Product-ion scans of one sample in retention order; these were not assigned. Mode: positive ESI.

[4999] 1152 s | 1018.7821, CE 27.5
81.0699 (34)
91.0546 (45)
91.9483 (71)
91.9543 (100)
92.0789 (34)
105.0705 (36)
150.9279 (38)
198.8140 (43)
350.8551 (39)
351.9845 (38)
657.4609 (43)
777.1435 (46)
812.6688 (44)

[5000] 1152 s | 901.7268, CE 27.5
67.9120 (29)
77.9915 (31)
85.9395 (31)
91.9504 (100)
184.0738 (46)
187.1474 (32)
437.2752 (33)
511.9668 (34)
780.5128 (36)

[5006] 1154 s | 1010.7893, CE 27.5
91.9512 (100)
313.9309 (24)
535.1332 (22)
732.4697 (23)

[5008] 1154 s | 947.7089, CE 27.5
78.9512 (22)
91.9516 (100)
107.0938 (25)
291.2779 (27)
656.4031 (30)
686.9174 (28)
947.7040 (64)

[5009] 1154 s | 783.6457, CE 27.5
91.9507 (100)
146.1187 (24)
184.0739 (46)
271.2562 (26)
530.4294 (24)
644.1317 (24)
690.1616 (23)
783.6396 (57)

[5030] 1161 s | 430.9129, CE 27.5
50.9569 (47)
91.9530 (100)
171.0055 (64)
188.0443 (65)

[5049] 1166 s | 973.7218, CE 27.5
81.0704 (35)
91.9534 (100)
225.1489 (29)
297.0498 (28)
605.5510 (28)
973.7150 (87)

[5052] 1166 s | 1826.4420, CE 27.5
274.6519 (4)
337.2731 (5)
340.2839 (4)
345.7142 (4)
347.0403 (3)
423.2888 (4)
505.6165 (4)
528.7945 (4)
586.2234 (4)
619.4745 (14)
621.4886 (9)
623.5090 (8)
645.4877 (30)
646.4928 (8)
669.4928 (11)
899.7125 (58)
900.7136 (26)
926.9824 (5)
949.7279 (100)
950.7355 (56)
1026.6499 (5)
1201.2621 (5)

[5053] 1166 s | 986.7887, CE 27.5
78.0404 (26)
91.9476 (56)
91.9537 (100)
136.1554 (29)
355.6523 (38)

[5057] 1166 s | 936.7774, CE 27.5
82.1073 (35)
91.9483 (66)
91.9542 (100)
174.0751 (37)
264.0732 (41)
366.1469 (41)
435.7862 (43)
464.5393 (49)
644.4420 (44)
672.9591 (45)

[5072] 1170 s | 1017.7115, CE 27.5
86.9128 (17)
90.9771 (19)
91.9534 (41)
158.9648 (36)
226.9521 (44)
286.2274 (19)
332.3667 (19)
347.4185 (16)
645.4868 (33)
731.2310 (21)
949.7274 (100)

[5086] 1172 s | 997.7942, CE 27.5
79.0546 (52)
81.0701 (47)
91.0546 (46)
91.9483 (65)
91.9541 (100)
95.0856 (76)
105.0696 (36)
109.1015 (50)
131.9462 (40)
161.2109 (39)
209.8688 (32)

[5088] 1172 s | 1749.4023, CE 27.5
190.9518 (33)
229.1308 (37)
484.3511 (57)
648.5191 (63)
672.4988 (46)
999.7484 (90)
1000.7460 (100)
1397.6432 (67)

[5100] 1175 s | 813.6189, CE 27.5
91.9477 (23)
91.9541 (46)
139.8959 (9)
179.9014 (8)
184.0742 (34)
495.4418 (13)
517.4220 (9)
523.4757 (15)
627.4433 (9)
745.6359 (100)

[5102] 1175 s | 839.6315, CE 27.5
60.9367 (11)
62.0676 (11)
91.9534 (47)
286.2892 (13)
421.9660 (14)
426.9906 (19)
771.6508 (100)

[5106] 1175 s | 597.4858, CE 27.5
56.9166 (50)
81.0704 (87)
83.0861 (100)
84.9252 (59)
91.9527 (74)
95.0860 (73)
121.1019 (64)
239.7671 (65)
257.8618 (63)
410.0918 (69)
436.4220 (79)
448.5082 (76)
561.6547 (62)

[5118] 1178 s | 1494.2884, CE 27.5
116.0623 (4)
215.0332 (5)
467.4093 (6)
489.3931 (12)
490.3970 (6)
495.4438 (8)
517.4250 (7)
521.4582 (5)
523.4741 (6)
543.4375 (6)
544.4440 (6)
545.4501 (7)
571.4696 (9)
745.6327 (62)
746.6369 (53)
765.3036 (5)
771.6486 (100)
772.6534 (96)
858.6330 (6)
1058.1233 (6)

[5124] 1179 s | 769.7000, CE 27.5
57.0704 (69)
63.9455 (32)
71.0858 (70)
81.0701 (65)
91.9503 (100)
95.0860 (88)
96.0894 (46)
99.8612 (37)
109.1015 (77)
138.1173 (34)
142.0566 (40)
255.9113 (43)
262.0282 (44)
414.1560 (47)
468.4100 (53)
469.4186 (70)
523.4626 (71)
524.4653 (63)
552.4967 (100)

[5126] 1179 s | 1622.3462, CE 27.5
174.8463 (14)
211.4022 (14)
220.9847 (16)
245.3689 (16)
619.4748 (21)
899.7106 (100)
989.4122 (20)
1005.0599 (22)
1036.8652 (21)

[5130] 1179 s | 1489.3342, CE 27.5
107.8872 (64)
128.8465 (69)
155.1828 (76)
467.4113 (100)
537.1215 (61)
587.2156 (74)
1329.6810 (83)

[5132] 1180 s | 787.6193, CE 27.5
54.9104 (12)
63.0846 (11)
89.9591 (13)
91.9475 (22)
91.9536 (43)
113.9128 (12)
137.0901 (13)
143.0880 (14)
184.0741 (100)
350.1257 (14)
526.4904 (13)
618.6776 (17)

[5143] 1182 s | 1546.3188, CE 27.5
127.3739 (5)
154.4478 (8)
159.1218 (6)
171.5648 (6)
173.0392 (6)
195.4932 (7)
381.2405 (9)
438.0427 (9)
519.4457 (10)
521.4584 (12)
739.5101 (10)
745.6499 (10)
771.6548 (19)
772.6470 (15)
797.6653 (29)
798.6736 (32)
823.6793 (100)
824.6826 (89)
1376.9763 (13)
1446.8573 (12)

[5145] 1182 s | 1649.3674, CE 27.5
138.3643 (7)
140.4591 (6)
144.9725 (6)
147.7232 (6)
178.1812 (7)
281.6595 (10)
446.8116 (10)
505.2858 (10)
599.5104 (12)
626.2614 (10)
645.4908 (33)
683.1714 (11)
804.4114 (12)
925.7277 (100)
926.7333 (83)
1647.4548 (14)

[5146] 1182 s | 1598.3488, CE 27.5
152.4249 (5)
193.3111 (5)
253.4774 (5)
264.0526 (5)
324.8686 (6)
541.4227 (8)
797.6648 (75)
823.6799 (100)
849.7010 (10)
1333.1179 (10)

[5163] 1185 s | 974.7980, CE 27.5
81.0701 (63)
82.9674 (27)
91.0548 (35)
91.9538 (100)
167.8792 (34)
226.2580 (37)
323.6609 (39)
450.4196 (32)
598.4587 (38)
710.5408 (41)

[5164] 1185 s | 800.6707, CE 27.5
91.9519 (100)
200.8203 (22)
668.8611 (24)
800.6756 (34)

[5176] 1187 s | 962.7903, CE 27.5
91.9530 (100)
149.1842 (24)
164.9614 (20)
173.0622 (20)
182.0026 (21)
229.0070 (22)
940.7657 (27)
943.9772 (27)

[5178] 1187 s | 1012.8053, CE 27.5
71.9228 (26)
91.9477 (73)
91.9540 (100)
693.1693 (34)

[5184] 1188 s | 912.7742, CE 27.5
66.0795 (32)
91.9487 (100)
91.9550 (60)
114.0074 (33)
212.7672 (34)
215.7935 (32)
321.2077 (33)
376.3784 (38)
545.1221 (38)

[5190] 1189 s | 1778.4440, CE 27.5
137.0418 (6)
190.1556 (6)
452.0928 (9)
506.4627 (8)
621.4904 (12)
643.4753 (14)
645.4882 (16)
647.5105 (9)
663.4738 (10)
779.2023 (11)
875.7186 (44)
876.7193 (23)
899.7143 (13)
900.7232 (16)
901.7228 (19)
902.7388 (10)
925.7288 (100)
926.7371 (57)
951.7522 (29)
952.7513 (14)
1297.6398 (9)

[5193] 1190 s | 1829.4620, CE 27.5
143.2021 (12)
164.8449 (14)
201.1678 (14)
230.4763 (15)
270.0745 (16)
647.5060 (27)
671.5027 (31)
771.1718 (24)
925.7318 (90)
926.7330 (50)
951.7479 (35)
975.7448 (100)
976.7558 (58)

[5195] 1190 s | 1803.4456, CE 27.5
127.4033 (20)
153.0904 (20)
190.9064 (24)
205.5414 (27)
233.6490 (28)
260.8743 (28)
295.0648 (30)
315.4481 (29)
328.9073 (37)
384.4536 (34)
899.7129 (45)
925.7286 (100)
975.7532 (97)
1006.1822 (40)

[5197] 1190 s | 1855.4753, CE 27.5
127.6222 (8)
142.2333 (10)
173.3991 (10)
180.5883 (12)
227.7106 (12)
227.8790 (11)
295.4790 (12)
409.7326 (14)
415.8591 (12)
621.4937 (27)
647.5029 (29)
671.5041 (21)
755.5603 (16)
793.3607 (16)
901.7277 (47)
925.7278 (27)
951.7524 (46)
975.7440 (100)
976.7521 (43)
1840.1078 (21)

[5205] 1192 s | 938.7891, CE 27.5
71.0836 (18)
91.9503 (100)
152.0929 (22)
202.2106 (24)
312.3362 (24)
394.7888 (26)
639.2618 (22)
739.0157 (24)

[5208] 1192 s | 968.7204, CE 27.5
78.8868 (39)
91.9480 (59)
91.9536 (100)
113.0855 (44)
117.0515 (46)
389.7371 (48)
513.8705 (48)
639.4776 (50)

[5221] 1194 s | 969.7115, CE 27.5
74.9272 (4)
91.9541 (14)
132.9589 (4)
171.0759 (4)
184.0745 (4)
192.8199 (5)
208.1361 (4)
599.5094 (22)
620.3109 (5)
621.4866 (32)
901.5659 (6)
901.7285 (100)

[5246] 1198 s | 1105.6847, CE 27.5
89.8807 (7)
90.9770 (100)
91.9502 (32)
98.0545 (7)
158.9646 (82)
226.9522 (21)
315.8216 (7)
501.1305 (9)
511.9814 (8)
684.3705 (9)

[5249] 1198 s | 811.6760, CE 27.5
91.9495 (75)
180.8708 (26)
184.0747 (49)
811.6775 (100)

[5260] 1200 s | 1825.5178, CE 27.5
132.8415 (16)
133.1017 (23)
135.1165 (20)
135.9846 (17)
140.6839 (17)
142.7712 (18)
148.9915 (19)
155.2275 (17)
158.9375 (19)
189.6543 (20)
199.0709 (19)
265.2540 (31)
311.4316 (26)
318.7541 (24)
334.4755 (24)
337.2744 (40)
339.2914 (47)
412.8872 (23)
419.2369 (28)
599.5070 (100)
601.5229 (70)
625.5220 (43)
700.7534 (31)
1142.6375 (33)
1486.5142 (39)

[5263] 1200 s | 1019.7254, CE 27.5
91.9486 (22)
91.9546 (12)
149.0619 (8)
525.7112 (9)
542.8743 (11)
647.4994 (13)
671.5055 (12)
922.1150 (9)
951.0124 (11)
951.7445 (100)
999.0739 (10)

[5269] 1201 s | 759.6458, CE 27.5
66.9293 (21)
91.9503 (90)
91.9556 (30)
184.0740 (100)
187.1875 (24)
269.8021 (24)
308.8265 (24)
363.1698 (28)
759.6504 (55)

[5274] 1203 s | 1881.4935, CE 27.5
199.3617 (4)
276.8689 (4)
326.7889 (3)
601.5228 (4)
647.5047 (23)
648.5115 (5)
669.4928 (12)
671.5037 (5)
951.7458 (100)
952.7484 (37)
977.7586 (7)
1019.2555 (4)
1095.1696 (4)

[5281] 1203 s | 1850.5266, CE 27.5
131.5331 (43)
218.8235 (59)
345.7900 (80)
1325.8541 (100)

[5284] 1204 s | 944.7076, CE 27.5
91.9485 (100)
91.9551 (79)
170.9201 (23)
207.9098 (20)
224.1413 (23)
485.4762 (24)
876.7063 (39)

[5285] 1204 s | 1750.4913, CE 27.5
139.9637 (54)
142.6658 (46)
147.2002 (46)
155.3845 (57)
173.3519 (63)
199.2258 (56)
229.2376 (62)
250.1118 (61)
277.7975 (61)
311.1176 (65)
326.7844 (64)
1641.9454 (96)
1690.9148 (100)

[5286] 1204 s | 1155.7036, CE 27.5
90.9770 (73)
91.9528 (100)
158.9647 (85)
199.1601 (19)
201.1763 (18)
226.9526 (17)
967.2707 (23)

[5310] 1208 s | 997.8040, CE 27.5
91.0545 (33)
91.9508 (100)
107.0865 (34)
131.0866 (35)
155.9341 (29)
184.0741 (67)
306.1322 (31)
494.5896 (30)
544.4104 (30)
698.3489 (35)

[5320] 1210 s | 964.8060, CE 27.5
91.9488 (100)
91.9549 (69)
109.0480 (31)
113.9931 (31)
154.0245 (35)
196.8012 (35)
312.1700 (34)
465.0277 (29)

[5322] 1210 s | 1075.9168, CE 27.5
79.9239 (4)
86.0969 (7)
91.9529 (19)
92.9150 (4)
184.0739 (100)
211.7773 (4)
411.4677 (5)
532.9099 (5)
553.4380 (5)
714.8907 (6)
725.6477 (4)
792.8941 (5)

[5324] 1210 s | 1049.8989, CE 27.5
91.9476 (8)
91.9538 (16)
121.0311 (6)
184.0741 (100)
346.9614 (6)
447.7007 (5)

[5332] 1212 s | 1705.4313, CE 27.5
575.5107 (4)
597.4903 (7)
601.5204 (6)
602.5320 (3)
621.4913 (5)
623.5020 (17)
624.5098 (7)
645.4880 (17)
646.4946 (5)
647.5019 (12)
648.5066 (5)
799.6834 (11)
800.6923 (8)
825.7012 (14)
826.7073 (6)
901.7273 (51)
902.7314 (33)
927.7452 (100)
928.7477 (67)

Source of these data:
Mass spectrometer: Thermo Q Exactive Orbitrap
Run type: pooled QC
Sample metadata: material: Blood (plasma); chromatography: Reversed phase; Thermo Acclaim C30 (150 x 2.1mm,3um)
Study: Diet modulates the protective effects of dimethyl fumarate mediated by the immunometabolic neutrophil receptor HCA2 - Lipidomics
